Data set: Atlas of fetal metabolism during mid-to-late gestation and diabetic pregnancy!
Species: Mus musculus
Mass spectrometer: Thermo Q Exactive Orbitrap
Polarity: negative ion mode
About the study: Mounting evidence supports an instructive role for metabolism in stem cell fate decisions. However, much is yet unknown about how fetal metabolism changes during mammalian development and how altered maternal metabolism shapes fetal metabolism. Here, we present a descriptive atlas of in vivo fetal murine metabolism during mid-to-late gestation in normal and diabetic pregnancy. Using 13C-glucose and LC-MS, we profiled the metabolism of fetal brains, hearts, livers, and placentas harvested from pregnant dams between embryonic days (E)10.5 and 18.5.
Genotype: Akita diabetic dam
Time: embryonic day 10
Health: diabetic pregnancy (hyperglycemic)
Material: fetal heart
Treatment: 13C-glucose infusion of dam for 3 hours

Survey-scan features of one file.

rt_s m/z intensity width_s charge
687 158.8916 9.8e4 17 -
687 222.0143 4.1e4 83 -
687 320.8358 2.4e4 14 -
687 262.8518 2.1e4 17 -
687 241.8691 1.9e4 17 -
687 260.8510 1.8e4 17 -
687 317.8362 1.7e4 14 -
687 322.8246 1.6e4 17 -
687 226.0093 1.6e4 17 -
687 312.8554 1.5e4 17 -
687 318.8351 1.5e4 17 -
687 242.0295 1.4e4 35 -
687 314.8373 1.4e4 14 -
687 184.8741 1.3e4 14 -
687 256.8531 1.2e4 17 -
687 241.8595 1.2e4 14 -
687 319.8257 1.1e4 14 -
687 230.0294 1.0e4 35 -
691 127.0133 1.5e5 17 -
691 189.0027 9.0e4 21 -
691 242.8589 2.9e4 21 -
691 182.9965 2.7e4 28 -
691 236.0189 2.0e4 31 -
691 231.0135 1.7e4 17 -
691 236.8605 1.7e4 17 -
691 226.9933 1.6e4 17 -
691 170.0446 1.1e4 31 -
694 156.0036 4.0e5 21 1
694 112.0137 6.1e4 24 -
694 111.0184 6.0e4 24 -
694 156.0286 5.7e4 21 -
694 187.1190 1.6e4 21 -
694 181.0243 1.3e4 21 -
694 190.0130 1.2e4 24 -
694 228.0039 1.2e4 42 -
698 579.0246 3.2e5 21 1
698 585.0448 1.6e5 21 1
698 582.0347 1.0e5 21 1
698 581.0311 9.6e4 21 -
698 584.0414 4.6e4 21 -
698 207.9874 3.9e4 25 -
698 601.0071 3.0e4 21 1
698 289.0089 2.4e4 14 -
698 607.0279 1.9e4 17 -
698 218.0295 1.7e4 49 -
698 622.9891 1.5e4 17 -
698 402.9933 1.3e4 14 -
698 292.0193 1.2e4 17 -
698 127.0497 1.1e4 399 -
698 121.0325 1.1e4 31 -
701 129.0177 3.6e5 17 1
701 173.0077 2.3e5 28 1
701 225.0028 8.9e4 18 -
701 180.0288 3.6e4 21 -
701 222.9985 3.6e4 42 -
701 225.9981 3.6e4 21 -
701 235.0237 3.2e4 21 -
701 189.9803 2.9e4 21 -
701 182.0082 2.7e4 21 -
701 240.0139 2.4e4 56 -
701 159.1124 1.8e4 24 -
701 249.0243 1.8e4 76 -
701 267.0248 1.4e4 18 -
701 279.0718 1.3e4 17 -
701 272.0179 1.2e4 84 -
701 211.0063 1.2e4 35 -
701 171.9988 1.0e4 14 -
701 275.0400 1.0e4 18 -
705 166.0131 1.6e5 25 1
705 182.8952 2.8e4 31 -
705 184.9529 1.9e4 103 -
705 274.8713 1.7e4 28 -
705 237.0392 1.3e4 17 -
705 312.0099 1.2e4 77 -
708 182.9559 8.0e4 124 -
708 195.9044 7.0e4 35 -
708 272.8823 4.6e4 28 -
708 247.0086 2.6e4 24 -
708 192.9102 2.3e4 35 -
708 228.9307 2.1e4 80 -
708 197.8935 1.8e4 38 -
708 196.9022 1.5e4 39 -
708 249.9986 1.3e4 32 -
708 255.0248 1.1e4 14 -
708 196.0235 1.0e4 28 -
708 273.8821 1.0e4 24 -
712 184.9891 2.1e4 42 -
712 201.9980 1.5e4 18 -
712 239.0220 1.4e4 18 -
712 322.8830 1.1e4 32 -
712 257.0292 1.0e4 28 -
715 196.8935 1.5e5 38 -
715 207.0033 6.1e4 25 -
715 140.9767 3.9e4 84 -
715 134.8931 3.4e4 38 -
715 182.9296 3.0e4 48 -
715 316.8886 2.3e4 42 -
715 182.9977 2.2e4 38 -
715 390.9506 2.2e4 14 -
715 236.8862 1.5e4 42 -
715 116.9226 1.3e4 38 -
715 184.9365 1.3e4 32 -
715 268.0701 1.2e4 80 -
715 136.8901 1.1e4 18 -
719 204.0037 5.5e4 24 -
719 139.9736 5.0e4 21 -
719 118.9253 4.4e4 49 -
719 240.9071 3.4e4 18 -
719 323.1447 2.8e4 32 -
719 222.9138 2.6e4 87 -
719 138.9089 2.1e4 38 -
719 260.9092 2.0e4 138 -
719 179.0337 1.8e4 28 -
719 158.9918 1.7e4 14 -
719 180.9565 1.7e4 77 -
719 162.9632 1.6e4 14 -
719 280.9087 1.5e4 72 -
719 163.0135 1.5e4 18 -
719 358.8852 1.4e4 72 -
719 380.8673 1.3e4 69 -
719 167.0523 1.1e4 90 -
722 117.9271 1.9e5 42 1
722 114.9325 8.2e4 42 -
722 216.8525 7.3e4 24 -
722 204.0137 5.4e4 21 -
722 183.0296 5.1e4 18 -
722 132.0287 3.0e4 24 -
722 300.9012 2.9e4 42 -
722 222.9239 2.0e4 148 -
722 190.9974 2.0e4 21 -
722 116.9129 1.9e4 38 -
722 217.8527 1.8e4 24 -
722 206.0307 1.7e4 17 -
722 266.9314 1.6e4 32 -
722 185.0265 1.6e4 70 -
722 116.9402 1.5e4 35 -
722 156.9195 1.5e4 45 -
722 152.0086 1.4e4 14 -
722 178.8831 1.3e4 32 -
726 99.9242 1.8e4 99 -
726 197.0188 1.1e4 65 -
729 241.0091 8.1e4 39 -
729 176.0088 4.4e4 25 -
729 244.9494 2.5e4 109 -
729 208.9748 2.4e4 31 -
729 233.9814 2.0e4 21 -
729 191.0333 1.2e4 17 -
732 131.9923 8.2e4 21 -
732 174.9871 3.1e4 14 -
732 174.9360 1.9e4 21 -
736 182.9350 8.1e4 34 -
736 122.0231 5.1e4 27 -
736 171.0033 2.6e4 21 -
736 250.9934 2.5e4 20 -
736 184.9314 2.5e4 34 -
736 87.0071 2.4e4 20 -
736 237.0029 1.9e4 21 -
736 253.0343 1.8e4 78 -
736 205.9693 1.7e4 17 -
736 265.0091 1.4e4 24 -
736 276.0139 1.2e4 123 -
740 287.0380 5.3e4 30 -
740 225.0064 3.6e4 24 -
740 433.1427 2.9e4 20 -
740 223.9937 2.3e4 24 -
740 281.0210 2.2e4 34 -
740 140.0701 1.9e4 339 -
740 228.0137 1.7e4 31 -
740 447.0065 1.6e4 30 -
740 327.0305 1.3e4 30 -
740 145.0126 1.3e4 13 -
740 145.0919 1.2e4 13 -
740 212.0877 1.2e4 27 -
740 203.0551 1.2e4 27 -
740 413.1318 1.1e4 17 -
743 265.0562 2.5e5 27 1
743 185.0892 1.5e5 27 -
743 313.1846 1.5e5 27 1
743 210.9905 9.7e4 20 -
743 175.0233 8.4e4 20 -
743 182.9871 6.4e4 20 -
743 219.0651 6.2e4 27 -
743 185.0076 5.8e4 17 -
743 203.0873 5.1e4 34 -
743 115.9191 4.7e4 20 -
743 160.9339 4.4e4 61 -
743 243.0740 4.2e4 24 -
743 173.0075 3.4e4 20 -
743 223.0867 3.4e4 34 -
743 385.0143 3.4e4 27 -
743 245.0223 3.3e4 20 -
743 251.0614 3.2e4 27 -
743 278.9195 3.1e4 142 -
743 291.2028 2.8e4 17 -
743 219.0134 2.8e4 27 -
743 204.9974 2.7e4 24 -
743 247.0448 2.4e4 34 -
743 356.1847 2.1e4 24 -
743 281.0297 2.0e4 30 -
743 293.0783 2.0e4 23 -
743 347.1598 2.0e4 20 -
743 334.1406 1.9e4 30 -
743 269.0720 1.8e4 27 -
743 204.9411 1.7e4 30 -
743 411.1483 1.6e4 17 -
743 427.1259 1.5e4 17 -
743 345.0583 1.5e4 27 -
743 241.0849 1.4e4 20 -
743 205.0242 1.4e4 17 -
743 146.0937 1.3e4 17 -
743 353.1766 1.1e4 13 -
743 188.0915 1.1e4 449 -
746 165.0178 3.4e5 27 1
746 229.0793 6.2e4 27 -
746 200.9420 5.7e4 138 -
746 331.1824 2.4e4 24 -
746 213.0028 2.2e4 20 -
746 291.0541 2.1e4 27 -
746 227.0183 1.9e4 17 -
746 317.0485 1.8e4 30 -
746 243.0802 1.8e4 27 -
746 476.1434 1.7e4 30 -
746 214.9641 1.7e4 13 -
746 156.0651 1.6e4 477 -
746 184.0598 1.6e4 259 -
746 351.1815 1.5e4 20 -
746 295.0665 1.4e4 23 -
746 321.0132 1.2e4 34 -
746 195.9989 1.1e4 23 -
746 349.0300 1.1e4 20 -
749 198.9871 3.4e5 20 1
749 225.9981 1.7e5 20 1
749 188.9928 1.1e5 23 1
749 182.0082 6.6e4 20 -
749 285.0366 3.1e4 30 -
749 154.9969 2.8e4 17 -
749 179.0085 2.7e4 27 -
749 161.9819 2.1e4 20 -
749 315.0596 1.7e4 27 -
749 145.1163 1.7e4 23 -
749 95.9745 1.5e4 20 -
749 277.0092 1.1e4 85 -
749 245.0292 1.1e4 40 -
749 332.0636 1.1e4 110 -
749 171.0932 1.1e4 20 -
749 263.0794 1.0e4 27 -
753 234.0033 1.6e5 20 1
753 183.0284 4.4e4 23 -
753 190.0131 4.3e4 24 -
753 206.0082 3.4e4 17 -
753 242.9602 3.0e4 121 -
753 226.0093 2.6e4 24 -
753 138.0293 1.7e4 27 -
753 286.9673 1.5e4 85 -
753 261.0030 1.3e4 17 -
753 304.9162 1.2e4 120 -
756 252.0139 1.7e5 20 1
756 320.0609 1.1e5 17 -
756 233.0292 6.0e4 24 -
756 138.9860 6.0e4 127 -
756 96.9585 3.8e4 47 -
756 182.0195 3.8e4 30 -
756 189.0392 3.4e4 20 -
756 208.0237 2.1e4 17 -
756 302.0507 1.9e4 17 -
756 129.9987 1.6e4 141 -
756 164.0337 1.3e4 47 -
756 243.9529 1.2e4 113 -
756 296.9694 1.2e4 64 -
756 171.9874 1.1e4 13 -
756 131.0121 1.1e4 47 -
760 104.9985 3.5e4 120 -
760 218.9920 2.3e4 50 -
760 126.9976 1.8e4 99 -
760 130.9949 1.7e4 65 -
760 207.9932 1.6e4 67 -
760 285.9708 1.3e4 78 -
760 155.0081 1.1e4 14 -
763 164.9825 1.3e5 102 -
763 253.0092 4.5e4 37 -
763 239.0186 4.1e4 40 -
763 241.9931 3.9e4 20 -
763 166.9716 3.2e4 96 -
763 160.9680 3.2e4 169 -
763 208.9895 2.4e4 61 -
763 165.9753 1.9e4 81 -
763 191.0083 1.5e4 17 -
763 252.9966 1.4e4 24 -
763 188.9533 1.2e4 340 -
763 204.9750 1.1e4 96 -
763 302.9269 1.0e4 114 -
766 341.1904 2.4e4 20 -
766 105.0156 2.2e4 68 -
766 210.9979 2.1e4 17 -
766 217.9957 1.6e4 50 -
766 199.9457 1.4e4 124 -
770 163.9861 6.3e4 103 -
770 225.0141 2.8e4 20 -
770 167.0084 2.6e4 27 -
770 186.9642 2.5e4 138 -
770 173.0940 1.6e4 17 -
770 241.9640 1.5e4 117 -
770 144.9143 1.3e4 121 -
770 126.0545 1.1e4 319 -
773 384.1909 4.5e4 30 -
773 182.8959 3.9e4 37 -
773 269.0043 2.6e4 24 -
773 156.0764 2.2e4 27 -
773 173.0764 1.7e4 27 -
773 391.0388 1.6e4 34 -
773 321.0837 1.3e4 27 -
773 369.0568 1.2e4 27 -
776 195.0850 2.9e5 30 1
776 131.0810 2.0e5 30 1
776 271.0804 1.1e5 30 1
776 293.0623 9.4e4 30 -
776 369.1964 7.4e4 20 -
776 347.2146 5.9e4 20 -
776 174.1004 3.8e4 30 -
776 229.0607 3.3e4 34 -
776 178.0583 3.1e4 27 -
776 257.0857 3.0e4 27 -
776 445.1913 2.4e4 20 -
776 140.0084 1.9e4 20 -
776 391.1782 1.7e4 17 -
776 373.0645 1.5e4 27 -
776 137.9896 1.4e4 131 -
776 467.1736 1.3e4 14 -
776 211.0589 1.3e4 27 -
776 309.0269 1.2e4 23 -
776 214.0093 1.0e4 27 -
780 112.9357 1.2e5 23 -
780 182.0082 5.7e4 23 -
780 235.0777 5.4e4 27 -
780 184.9672 4.0e4 27 -
780 279.0677 3.4e4 34 -
780 315.0439 3.1e4 34 -
780 213.0831 2.4e4 30 -
780 249.9984 2.2e4 17 -
780 301.0495 2.1e4 34 -
780 209.0188 2.0e4 50 -
780 362.1465 1.8e4 30 -
780 251.0932 1.7e4 27 -
780 295.0324 1.6e4 30 -
780 237.0029 1.6e4 20 -
780 171.9987 1.5e4 20 -
780 253.0755 1.3e4 23 -
780 165.0289 1.2e4 37 -
783 143.9140 1.2e5 96 -
783 225.0029 9.9e4 17 -
783 191.9594 3.1e4 20 -
783 224.0188 2.1e4 24 -
783 253.0015 1.6e4 17 -
783 207.0033 1.3e4 14 -
783 187.9038 1.2e4 82 -
787 182.9369 6.6e4 24 -
787 152.9847 2.5e4 24 -
787 222.9984 2.3e4 34 -
790 94.9915 1.1e5 127 -
790 209.0079 5.1e4 21 -
790 160.9977 2.4e4 27 -
790 264.9423 1.4e4 117 -
790 204.0038 1.1e4 17 -
793 171.9695 6.0e4 21 -
793 208.9747 4.8e4 17 -
793 317.8727 2.4e4 28 -
793 127.9796 2.0e4 17 -
797 198.9529 9.9e4 176 -
797 182.9286 2.4e4 28 -
797 195.9989 1.5e4 17 -
797 173.0804 1.3e4 275 -
800 96.9585 3.1e4 35 -
800 197.9565 2.7e4 165 -
800 206.0082 2.3e4 24 -
804 162.0181 1.1e4 14 -
807 187.1187 9.4e4 28 -
807 182.9558 6.9e4 21 -
807 182.9964 2.2e4 31 -
807 184.8927 1.6e4 142 -
811 261.0031 2.6e4 21 -
811 276.9309 2.2e4 186 -
811 209.1004 1.3e4 28 -
811 238.9857 1.0e4 14 -
814 220.9350 5.4e4 200 -
814 261.9983 1.6e4 38 -
814 199.9524 1.2e4 176 -
814 322.8831 1.0e4 128 -
814 134.9239 1.0e4 278 -
818 87.0072 2.6e4 323 -
818 258.9199 2.2e4 207 -
818 260.9280 1.9e4 128 -
818 219.9387 1.6e4 165 -
818 123.9005 1.2e4 325 -
818 320.8941 1.2e4 125 -
821 225.0029 2.5e5 21 1
821 167.0085 2.9e4 21 -
821 298.9122 2.4e4 175 -
821 210.9983 1.3e4 14 -
821 181.0131 1.3e4 22 -
821 234.9987 1.2e4 25 -
